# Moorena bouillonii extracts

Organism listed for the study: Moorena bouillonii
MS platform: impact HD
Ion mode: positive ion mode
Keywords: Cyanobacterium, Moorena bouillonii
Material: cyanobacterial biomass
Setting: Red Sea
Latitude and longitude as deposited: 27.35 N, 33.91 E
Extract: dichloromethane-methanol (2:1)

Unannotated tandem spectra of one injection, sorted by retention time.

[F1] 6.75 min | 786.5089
ion at 355.0836, 10000
ion at 122.0697, 3564
ion at 105.0413, 2585
ion at 309.0762, 2026
ion at 356.0867, 1926
ion at 387.1111, 1898
ion at 327.0866, 1869
ion at 508.2034, 1526
ion at 337.0717, 835
ion at 311.0918, 697
ion at 783.1885, 641
ion at 328.0902, 554
ion at 784.1896, 467
ion at 310.0791, 458
ion at 509.2071, 454
ion at 388.1138, 448

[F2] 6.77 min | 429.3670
ion at 165.0685, 10000
ion at 139.0875, 2283
ion at 149.0724, 2283
ion at 205.1035, 2144
ion at 191.0880, 1924
ion at 163.0896, 1764
ion at 177.0698, 1685
ion at 203.1091, 1515
ion at 429.3676, 1500
ion at 166.0731, 1332
ion at 185.0984, 1057
ion at 219.1221, 1039
ion at 121.0754, 735
ion at 137.0725, 718
ion at 189.1069, 677
ion at 175.0913, 674
ion at 233.1363, 651
ion at 427.2994, 598

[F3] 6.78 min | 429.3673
ion at 165.0689, 10000
ion at 163.0897, 1704
ion at 205.1043, 1510
ion at 191.0869, 1429
ion at 139.0872, 1338
ion at 203.1101, 1287
ion at 177.0700, 1231
ion at 149.0736, 1183
ion at 429.3687, 1140
ion at 166.0725, 1047
ion at 121.0743, 942
ion at 427.2933, 620
ion at 175.0923, 591
ion at 219.1233, 438
ion at 185.0964, 423

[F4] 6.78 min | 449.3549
ion at 449.3557, 10000
ion at 149.0009, 1311

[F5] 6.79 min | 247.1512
ion at 124.0607, 10000
ion at 148.0631, 2705
ion at 107.0319, 1409
ion at 165.0901, 1273
ion at 125.0636, 495
ion at 149.0667, 418

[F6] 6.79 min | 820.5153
ion at 510.1849, 10000
ion at 524.2001, 5103
ion at 542.2104, 3716
ion at 511.1881, 2834
ion at 492.1757, 1804
ion at 525.2035, 1534
ion at 482.1915, 1061
ion at 543.2158, 1013
ion at 509.1808, 1005
ion at 498.2168, 949
ion at 464.1751, 872
ion at 421.1524, 717
ion at 493.1742, 717
ion at 460.1460, 513
ion at 541.2072, 507
ion at 512.1908, 496
ion at 423.1718, 443
ion at 375.1479, 434

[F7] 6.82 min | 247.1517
ion at 124.0610, 10000
ion at 148.0637, 3328
ion at 107.0319, 1338
ion at 125.0614, 1249
ion at 165.0946, 1194
ion at 83.0283, 520

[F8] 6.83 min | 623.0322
ion at 623.0320, 10000
ion at 540.0043, 8733
ion at 477.9857, 3581
ion at 558.0143, 3138
ion at 393.9641, 2126
ion at 475.9895, 2047
ion at 455.9831, 1692
ion at 413.9711, 1330
ion at 415.9665, 1197
ion at 331.9434, 1086
ion at 541.0072, 1081
ion at 351.9505, 756
ion at 289.9313, 613
ion at 457.9782, 582
ion at 373.9576, 429
ion at 478.9831, 397
ion at 290.9155, 390
ion at 353.9466, 381

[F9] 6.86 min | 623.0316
ion at 623.0316, 10000
ion at 540.0037, 8279
ion at 477.9855, 3149
ion at 558.0149, 2642
ion at 393.9637, 2033
ion at 475.9886, 1784
ion at 455.9824, 1614
ion at 415.9668, 1164
ion at 413.9700, 1112
ion at 331.9443, 1064
ion at 541.0064, 796
ion at 351.9510, 688
ion at 289.9310, 661
ion at 457.9778, 560
ion at 353.9474, 467
ion at 290.9162, 384
ion at 291.9263, 343

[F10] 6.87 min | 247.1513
ion at 124.0606, 10000
ion at 148.0633, 2158
ion at 107.0329, 1049
ion at 165.0904, 520
ion at 125.0629, 459

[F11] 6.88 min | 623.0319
ion at 623.0322, 10000
ion at 540.0037, 8801
ion at 477.9850, 3409
ion at 558.0151, 2921
ion at 393.9630, 2120
ion at 475.9908, 1947
ion at 455.9835, 1768
ion at 413.9700, 1211
ion at 415.9664, 1171
ion at 331.9439, 1010
ion at 541.0070, 969
ion at 351.9511, 739
ion at 289.9299, 583
ion at 457.9793, 496
ion at 353.9475, 430
ion at 290.9154, 418
ion at 329.9479, 394
ion at 269.9241, 375

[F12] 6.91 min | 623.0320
ion at 623.0316, 10000
ion at 540.0036, 8693
ion at 477.9859, 3580
ion at 558.0147, 2756
ion at 393.9632, 2242
ion at 475.9890, 2067
ion at 455.9828, 1701
ion at 413.9707, 1316
ion at 415.9675, 1142
ion at 331.9452, 923
ion at 541.0063, 836
ion at 351.9510, 721
ion at 289.9308, 670
ion at 457.9784, 606
ion at 269.9244, 465
ion at 287.9348, 395
ion at 478.9864, 389
ion at 353.9457, 388
